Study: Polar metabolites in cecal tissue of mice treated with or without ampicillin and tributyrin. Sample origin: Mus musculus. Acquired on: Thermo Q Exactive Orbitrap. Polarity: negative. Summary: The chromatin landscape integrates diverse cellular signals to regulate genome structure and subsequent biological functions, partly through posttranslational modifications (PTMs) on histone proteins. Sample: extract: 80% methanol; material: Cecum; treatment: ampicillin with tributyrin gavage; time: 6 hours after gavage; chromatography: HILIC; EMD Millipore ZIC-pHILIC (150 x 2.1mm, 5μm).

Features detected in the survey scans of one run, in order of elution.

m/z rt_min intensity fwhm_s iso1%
553.338 4.77 6.0e4 7 -
612.387 4.77 5.8e4 15 -
154.087 4.79 3.4e5 9 10
289.130 4.79 2.8e5 9 34
175.098 4.79 2.1e5 9 -
203.093 4.79 1.8e5 9 -
211.055 4.79 1.7e5 7 -
300.638 4.79 1.2e5 11 36
204.981 4.79 1.1e5 7 -
293.630 4.79 1.1e5 9 -
93.035 4.79 1.0e5 7 -
218.049 4.79 1.0e5 16 -
292.622 4.79 9.7e4 7 -
127.001 4.79 8.7e4 11 -
243.172 4.79 8.6e4 7 -
72.993 4.79 8.2e4 60 -
208.029 4.79 7.0e4 7 -
429.195 4.79 6.9e4 7 -
216.034 4.79 6.3e4 11 -
508.341 4.80 5.6e5 14 31
570.342 4.80 3.5e5 9 49
482.120 4.80 3.0e5 23 -
590.346 4.80 1.9e5 11 -
551.304 4.80 1.9e5 7 -
505.129 4.80 1.8e5 11 -
607.422 4.80 1.7e5 11 -
459.252 4.80 1.4e5 7 -
545.279 4.80 1.3e5 5 -
552.367 4.80 1.2e5 7 -
518.325 4.80 1.1e5 7 -
493.350 4.80 9.5e4 18 -
286.622 4.82 5.4e5 9 32
145.087 4.82 4.5e5 7 -
202.054 4.82 4.3e5 9 15
157.087 4.82 4.3e5 9 -
201.077 4.82 4.2e5 9 -
162.903 4.82 3.2e5 7 -
329.233 4.82 3.0e5 7 -
173.046 4.82 3.0e5 7 -
133.992 4.82 2.8e5 7 -
234.081 4.82 2.4e5 7 -
214.054 4.82 2.3e5 7 -
234.065 4.82 2.2e5 7 -
151.040 4.82 2.2e5 9 -
409.236 4.82 1.9e5 11 -
278.606 4.82 1.9e5 9 -
164.900 4.82 1.8e5 7 -
230.997 4.82 1.7e5 7 -
256.078 4.82 1.6e5 9 -
152.072 4.82 1.6e5 7 -
243.044 4.82 1.5e5 7 -
199.098 4.82 1.4e5 9 -
285.614 4.82 1.4e5 7 -
231.124 4.82 1.3e5 7 -
213.077 4.82 1.3e5 9 -
259.119 4.82 1.3e5 7 -
79.957 4.82 1.2e5 11 -
193.050 4.82 1.2e5 7 -
203.129 4.82 1.2e5 9 -
315.127 4.82 1.2e5 9 -
234.044 4.82 1.1e5 9 -
163.040 4.82 1.1e5 5 -
335.152 4.82 1.1e5 7 -
247.072 4.82 1.1e5 9 -
178.051 4.82 1.0e5 5 -
185.046 4.82 9.2e4 9 -
199.061 4.82 8.9e4 12 -
141.056 4.82 8.8e4 7 -
323.125 4.82 8.8e4 11 -
127.040 4.82 8.7e4 11 -
243.087 4.82 8.6e4 16 -
227.093 4.82 8.3e4 11 -
275.150 4.82 8.2e4 7 -
307.627 4.82 7.6e4 7 -
391.180 4.82 6.8e4 9 -
327.218 4.82 6.8e4 11 -
186.114 4.82 6.7e4 11 -
269.103 4.82 6.7e4 9 -
80.965 4.82 6.7e4 18 -
169.051 4.82 6.6e4 9 -
324.133 4.82 6.5e4 7 -
215.056 4.82 6.2e4 27 -
241.108 4.82 6.1e4 7 -
229.072 4.82 6.1e4 9 -
843.435 4.83 5.8e5 5 39
512.299 4.83 5.5e5 7 -
526.351 4.83 4.6e5 9 25
462.257 4.83 4.5e5 9 60
506.325 4.83 4.4e5 11 38
495.747 4.83 4.4e5 7 -
464.279 4.83 4.2e5 9 23
609.365 4.83 4.1e5 12 38
593.406 4.83 4.0e5 11 26
526.315 4.83 3.8e5 9 33
504.310 4.83 3.8e5 11 27
443.175 4.83 2.6e5 7 -
591.353 4.83 2.6e5 12 -
623.379 4.83 2.2e5 11 -
542.312 4.83 2.0e5 5 -
468.250 4.83 1.8e5 11 -
552.309 4.83 1.8e5 9 -
562.315 4.83 1.7e5 11 -
606.205 4.83 1.6e5 7 -
490.331 4.83 1.6e5 9 -
697.357 4.83 1.4e5 9 -
473.328 4.83 1.3e5 9 -
491.229 4.83 1.2e5 9 -
439.161 4.83 1.1e5 7 -
445.191 4.83 1.1e5 9 -
552.332 4.83 9.1e4 7 -
471.312 4.83 8.8e4 5 -
436.283 4.85 5.8e5 9 16
205.035 4.85 5.6e5 7 -
149.061 4.85 5.6e5 7 -
173.009 4.85 5.3e5 7 -
83.014 4.85 4.0e5 9 -
202.109 4.85 3.9e5 7 -
164.035 4.85 3.8e5 7 -
161.082 4.85 3.8e5 9 -
220.077 4.85 3.7e5 7 -
375.184 4.85 3.7e5 9 18
57.034 4.85 3.1e5 9 -
159.030 4.85 3.1e5 9 -
262.096 4.85 3.0e5 9 42
171.103 4.85 2.8e5 9 -
189.113 4.85 2.8e5 5 -
311.223 4.85 2.4e5 7 -
143.071 4.85 2.3e5 9 -
159.067 4.85 2.3e5 14 -
173.082 4.85 2.0e5 9 -
173.118 4.85 2.0e5 9 -
185.082 4.85 1.9e5 11 -
243.124 4.85 1.8e5 7 -
113.061 4.85 1.8e5 7 -
187.098 4.85 1.7e5 9 -
171.067 4.85 1.7e5 14 -
308.635 4.85 1.6e5 9 47
245.103 4.85 1.6e5 9 -
110.025 4.85 1.4e5 9 -
217.108 4.85 1.4e5 11 -
229.156 4.85 1.3e5 7 -
184.001 4.85 1.3e5 7 -
353.233 4.85 1.2e5 7 -
369.228 4.85 1.1e5 9 -
125.061 4.85 1.1e5 7 -
242.070 4.85 1.0e5 11 -
231.087 4.85 1.0e5 9 -
192.981 4.85 1.0e5 11 -
127.077 4.85 9.8e4 9 -
197.082 4.85 9.6e4 9 -
347.044 4.85 8.9e4 7 -
227.202 4.85 8.5e4 12 -
169.087 4.85 8.2e4 9 -
149.024 4.85 7.6e4 7 -
280.622 4.85 6.9e4 5 -
247.119 4.85 6.8e4 7 -
227.056 4.85 6.7e4 7 -
127.004 4.85 6.6e4 5 -
214.109 4.85 6.4e4 9 -
206.062 4.85 6.4e4 7 -
643.289 4.86 5.7e5 11 -
460.284 4.86 5.4e5 9 -
760.514 4.86 4.3e5 31 -
572.327 4.86 3.9e5 11 43
492.346 4.86 3.8e5 14 -
466.295 4.86 3.5e5 9 -
469.266 4.86 3.4e5 9 -
447.312 4.86 3.1e5 9 -
450.298 4.86 3.0e5 11 -
633.402 4.86 2.9e5 11 39
511.183 4.86 2.8e5 11 -
461.289 4.86 2.8e5 7 -
474.262 4.86 2.6e5 7 -
621.364 4.86 2.4e5 11 62
664.420 4.86 2.2e5 9 -
475.266 4.86 2.0e5 9 -
513.907 4.86 1.9e5 7 -
445.296 4.86 1.9e5 11 -
635.380 4.86 1.7e5 11 -
456.261 4.86 1.7e5 7 -
636.386 4.86 1.6e5 9 -
488.248 4.86 1.6e5 5 -
645.495 4.86 1.5e5 7 -
491.156 4.86 1.5e5 5 -
692.451 4.86 1.3e5 5 -
647.379 4.86 1.3e5 5 -
678.399 4.86 1.3e5 11 -
751.434 4.86 1.3e5 9 -
611.379 4.86 1.2e5 14 -
461.146 4.86 1.2e5 5 -
565.285 4.86 1.1e5 11 -
91.030 4.88 5.5e5 27 -
200.078 4.88 4.7e5 7 -
68.014 4.88 4.6e5 22 -
66.010 4.88 3.4e5 7 -
101.025 4.88 2.9e5 126 -
401.164 4.88 2.9e5 7 22
172.098 4.88 2.4e5 11 -
95.025 4.88 2.2e5 58 -
97.066 4.88 1.8e5 9 -
